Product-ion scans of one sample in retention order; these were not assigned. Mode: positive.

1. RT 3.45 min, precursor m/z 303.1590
{"msms": [[69.070, 7], [95.086, 5], [97.065, 13], [109.101, 30], [137.059, 7], [137.096, 17], [151.039, 83], [151.075, 10], [151.111, 30], [159.080, 29], [175.075, 7], [177.091, 21], [179.033, 24], [179.106, 19], [191.070, 21], [201.091, 9], [217.086, 10], [221.045, 6], [239.142, 7], [267.138, 7], [285.148, 6], [303.158, 100]]}

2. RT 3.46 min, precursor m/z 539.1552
{"msms": [[76.911, 6], [114.091, 13], [147.044, 52], [153.018, 81], [165.055, 9], [179.069, 26], [205.013, 15], [207.064, 88], [208.068, 9], [223.023, 9], [235.060, 52], [268.268, 6], [273.074, 100], [273.098, 8], [309.038, 45], [310.042, 8], [327.048, 11]]}

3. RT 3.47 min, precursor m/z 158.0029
{"msms": [[55.935, 18], [78.997, 21], [90.948, 4], [97.008, 30], [106.992, 100], [107.951, 4], [115.964, 10], [125.003, 95], [128.951, 22], [135.945, 11], [146.961, 6]]}

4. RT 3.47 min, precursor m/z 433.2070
{"msms": [[55.055, 7], [83.050, 10], [111.044, 24], [127.075, 6], [155.070, 100], [156.073, 4], [173.081, 21], [217.107, 9]]}

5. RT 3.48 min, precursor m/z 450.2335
{"msms": [[63.909, 15], [111.044, 15], [155.070, 100], [173.081, 26], [217.107, 17], [433.206, 6]]}

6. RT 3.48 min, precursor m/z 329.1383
{"msms": [[63.926, 9], [63.930, 5], [71.050, 4], [203.070, 10], [213.091, 6], [227.069, 9], [229.086, 10], [231.065, 100], [232.069, 6], [241.085, 13], [245.080, 10], [259.060, 16]]}

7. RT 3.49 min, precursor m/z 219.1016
{"msms": [[64.007, 25], [64.011, 5], [129.070, 14], [131.085, 29], [134.956, 31], [141.070, 20], [150.951, 17], [152.967, 11], [157.011, 15], [157.065, 20], [158.072, 8], [159.006, 27], [159.080, 31], [169.064, 17], [174.067, 44], [175.075, 9], [186.068, 11], [189.091, 100], [190.094, 9], [192.962, 21], [201.091, 39], [219.102, 34]]}

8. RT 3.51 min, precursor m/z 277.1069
{"msms": [[189.055, 11], [207.065, 44], [219.065, 4], [231.101, 7], [235.060, 100], [236.063, 6], [259.096, 11], [277.107, 35]]}

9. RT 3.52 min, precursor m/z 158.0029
{"msms": [[55.935, 19], [74.938, 5], [78.997, 19], [97.008, 31], [106.992, 97], [115.964, 11], [117.960, 5], [125.002, 100], [128.951, 21], [135.945, 12], [146.961, 7]]}

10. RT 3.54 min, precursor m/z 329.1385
{"msms": [[203.070, 9], [227.070, 12], [229.086, 8], [231.065, 100], [241.086, 9], [245.081, 12], [259.060, 19]]}

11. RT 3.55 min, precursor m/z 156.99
{"msms": [[53.940, 5], [63.904, 5], [74.938, 24], [78.997, 17], [92.948, 8], [97.008, 32], [106.992, 91], [115.964, 76], [125.003, 100], [126.955, 7], [133.974, 11]]}

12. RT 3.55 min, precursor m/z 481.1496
{"msms": [[147.043, 8], [165.018, 100], [166.022, 5], [167.070, 35], [177.054, 31], [183.029, 44], [195.028, 6], [197.081, 7], [207.029, 18], [285.075, 12], [361.091, 14]]}

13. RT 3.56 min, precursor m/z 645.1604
{"msms": [[123.044, 9], [179.070, 24], [245.008, 16], [245.080, 25], [297.039, 48], [299.018, 6], [299.054, 10], [299.091, 7], [309.038, 5], [311.091, 10], [315.049, 6], [327.086, 100], [328.089, 10], [341.029, 28], [355.082, 6], [377.062, 5], [419.073, 7], [449.085, 10], [475.100, 10]]}

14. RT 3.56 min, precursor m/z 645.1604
{"msms": [[123.044, 11], [179.070, 22], [245.008, 17], [245.080, 24], [246.084, 6], [297.039, 47], [298.042, 12], [299.018, 5], [299.054, 8], [299.091, 6], [309.038, 5], [311.091, 9], [315.049, 6], [327.086, 100], [328.089, 30], [341.028, 24], [342.032, 9], [355.080, 5], [419.076, 5], [449.086, 10], [450.089, 5], [475.101, 7]]}

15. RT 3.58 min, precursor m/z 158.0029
{"msms": [[55.935, 19], [74.938, 4], [78.997, 19], [90.948, 4], [97.008, 31], [106.992, 96], [107.951, 4], [115.964, 11], [117.960, 5], [125.003, 100], [128.951, 23], [135.945, 11], [146.961, 7]]}

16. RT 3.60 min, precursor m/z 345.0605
{"msms": [[285.039, 14], [313.034, 100], [314.039, 11], [315.012, 13], [329.029, 7], [330.036, 97], [331.039, 6], [345.060, 70]]}

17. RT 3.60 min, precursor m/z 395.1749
{"msms": [[98.097, 100], [182.153, 13], [311.116, 53]]}

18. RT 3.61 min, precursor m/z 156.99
{"msms": [[53.940, 5], [61.011, 4], [74.938, 26], [78.997, 17], [92.948, 7], [97.008, 34], [106.992, 90], [115.964, 78], [125.002, 100], [126.955, 7], [133.974, 15]]}

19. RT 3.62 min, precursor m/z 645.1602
{"msms": [[63.926, 23], [123.044, 12], [179.070, 27], [245.008, 16], [245.080, 30], [297.039, 65], [299.018, 8], [299.055, 11], [299.090, 7], [311.090, 9], [315.050, 9], [327.086, 100], [328.088, 11], [341.029, 30], [355.081, 8], [377.064, 5], [419.073, 10], [449.085, 12], [457.092, 7], [475.100, 10]]}

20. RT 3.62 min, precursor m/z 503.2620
{"msms": [[185.042, 100], [503.261, 90]]}

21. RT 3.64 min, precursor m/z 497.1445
{"msms": [[63.896, 7], [63.900, 38], [149.059, 4], [153.018, 100], [161.059, 20], [167.070, 13], [171.029, 22], [177.054, 5], [179.033, 21], [182.094, 14], [192.077, 19], [203.034, 11], [207.102, 9], [210.088, 4], [258.047, 5], [259.059, 4]]}

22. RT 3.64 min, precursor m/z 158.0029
{"msms": [[55.935, 19], [74.938, 5], [78.997, 19], [90.948, 4], [97.008, 31], [106.992, 97], [115.964, 14], [117.959, 7], [125.002, 100], [128.951, 25], [135.945, 11], [146.961, 7]]}

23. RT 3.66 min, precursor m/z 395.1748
{"msms": [[63.960, 16], [98.097, 100], [124.039, 4], [182.154, 16], [311.116, 54]]}

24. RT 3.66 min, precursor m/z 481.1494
{"msms": [[114.092, 5], [121.065, 5], [147.044, 28], [149.060, 4], [153.018, 6], [165.018, 100], [165.055, 8], [166.022, 5], [167.070, 73], [177.054, 55], [179.034, 6], [183.029, 45], [197.081, 6], [207.028, 37], [209.080, 7], [223.097, 4], [285.075, 16], [343.082, 4], [361.091, 34]]}

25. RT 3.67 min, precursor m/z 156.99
{"msms": [[53.940, 4], [74.938, 25], [78.997, 18], [92.948, 8], [97.008, 32], [106.992, 92], [113.964, 4], [115.964, 80], [125.002, 100], [126.955, 7], [133.974, 16]]}

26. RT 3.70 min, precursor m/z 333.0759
{"msms": [[144.057, 14], [163.039, 35], [171.044, 100], [172.047, 6], [174.031, 58], [213.079, 7], [259.075, 6], [287.070, 16], [305.079, 7], [315.065, 32]]}

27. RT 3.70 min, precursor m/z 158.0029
{"msms": [[55.935, 19], [74.938, 6], [78.997, 20], [90.948, 4], [97.008, 31], [106.992, 100], [115.964, 13], [117.960, 6], [125.003, 97], [128.951, 23], [135.945, 11], [146.961, 6]]}

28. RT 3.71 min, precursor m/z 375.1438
{"msms": [[64.044, 11], [151.075, 62], [175.075, 10], [179.070, 13], [181.086, 15], [195.065, 20], [204.078, 9], [268.109, 8], [296.104, 21], [298.118, 12], [299.091, 10], [311.090, 19], [314.114, 8], [324.099, 11], [325.106, 9], [326.114, 43], [327.086, 38], [327.121, 8], [329.137, 10], [341.101, 7], [342.109, 62], [357.133, 100]]}

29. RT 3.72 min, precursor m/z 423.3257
{"msms": [[81.070, 40], [95.086, 68], [107.086, 48], [109.101, 31], [119.086, 36], [121.101, 45], [133.101, 27], [135.117, 38], [145.101, 25], [149.133, 35], [159.117, 26], [163.148, 28], [175.148, 24], [187.148, 32], [189.163, 31], [201.163, 31], [203.179, 22], [239.179, 29], [255.211, 22], [281.226, 51], [377.320, 100], [423.327, 46]]}

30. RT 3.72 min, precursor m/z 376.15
{"msms": [[151.075, 67], [152.078, 12], [175.075, 14], [179.070, 15], [195.065, 27], [204.077, 11], [296.104, 27], [297.109, 15], [298.119, 16], [299.091, 11], [311.090, 21], [313.106, 11], [324.098, 14], [326.114, 40], [327.085, 39], [327.120, 21], [328.089, 16], [329.137, 10], [342.109, 64], [343.112, 31], [357.133, 100], [358.136, 48]]}

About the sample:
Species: Euphorbiaceae
Instrument: Q-Exactive Plus
Preparation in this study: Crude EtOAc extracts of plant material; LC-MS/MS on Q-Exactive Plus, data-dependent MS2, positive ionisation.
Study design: Crude ethyl acetate extracts of many endemic New Caledonian Euphorbiaceae plant specimens were profiled by untargeted LC-MS/MS for biodiversity and natural product discovery. Each run is a different specimen extract.
Sample: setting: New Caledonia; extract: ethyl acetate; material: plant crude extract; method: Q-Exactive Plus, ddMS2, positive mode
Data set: New Caledonian Euphorbiaceae part2
MassIVE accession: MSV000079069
